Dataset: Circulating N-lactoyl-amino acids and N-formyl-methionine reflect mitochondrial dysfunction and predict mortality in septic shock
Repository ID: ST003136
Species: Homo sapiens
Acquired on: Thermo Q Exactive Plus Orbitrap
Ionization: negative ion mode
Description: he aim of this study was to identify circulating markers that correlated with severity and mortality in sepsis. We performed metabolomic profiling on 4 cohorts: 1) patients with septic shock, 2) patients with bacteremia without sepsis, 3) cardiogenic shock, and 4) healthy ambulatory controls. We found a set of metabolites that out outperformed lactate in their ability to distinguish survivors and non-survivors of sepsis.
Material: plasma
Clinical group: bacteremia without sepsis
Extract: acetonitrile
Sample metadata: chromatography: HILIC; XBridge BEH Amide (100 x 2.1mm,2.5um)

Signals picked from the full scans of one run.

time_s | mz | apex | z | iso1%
413 | 590.006 | 2.7e4 | - | -
413 | 207.051 | 2.6e4 | - | -
413 | 135.971 | 2.4e4 | - | -
413 | 239.011 | 2.0e4 | - | -
414 | 111.009 | 5.1e5 | 1 | 5
414 | 100.986 | 3.0e5 | - | -
414 | 173.009 | 2.9e5 | - | -
414 | 129.019 | 2.1e5 | - | -
414 | 85.030 | 1.1e5 | - | -
414 | 315.050 | 1.1e5 | - | -
414 | 473.008 | 1.0e5 | - | -
414 | 335.158 | 7.9e4 | - | -
414 | 731.032 | 7.2e4 | 1 | 36
414 | 294.994 | 6.5e4 | - | -
414 | 368.986 | 6.1e4 | - | -
414 | 348.000 | 3.8e4 | - | -
414 | 717.033 | 3.6e4 | - | -
414 | 86.001 | 3.5e4 | - | -
414 | 594.004 | 3.3e4 | - | -
414 | 370.981 | 3.2e4 | - | -
414 | 103.920 | 2.7e4 | - | -
414 | 177.128 | 2.5e4 | - | -
414 | 227.983 | 2.2e4 | - | -
414 | 718.000 | 2.0e4 | - | -
416 | 160.025 | 9.2e4 | - | -
416 | 300.005 | 7.6e4 | - | -
416 | 240.007 | 6.6e4 | - | -
416 | 247.057 | 4.5e4 | - | -
416 | 344.211 | 3.3e4 | - | -
416 | 508.001 | 3.2e4 | - | -
416 | 537.010 | 3.1e4 | - | -
416 | 350.995 | 3.0e4 | - | -
416 | 149.055 | 2.7e4 | - | -
416 | 747.005 | 2.5e4 | - | -
416 | 485.998 | 2.4e4 | - | -
416 | 116.010 | 2.2e4 | - | -
416 | 637.014 | 2.1e4 | - | -
416 | 488.982 | 2.1e4 | - | -
416 | 813.034 | 2.1e4 | - | -
417 | 133.014 | 6.1e5 | - | -
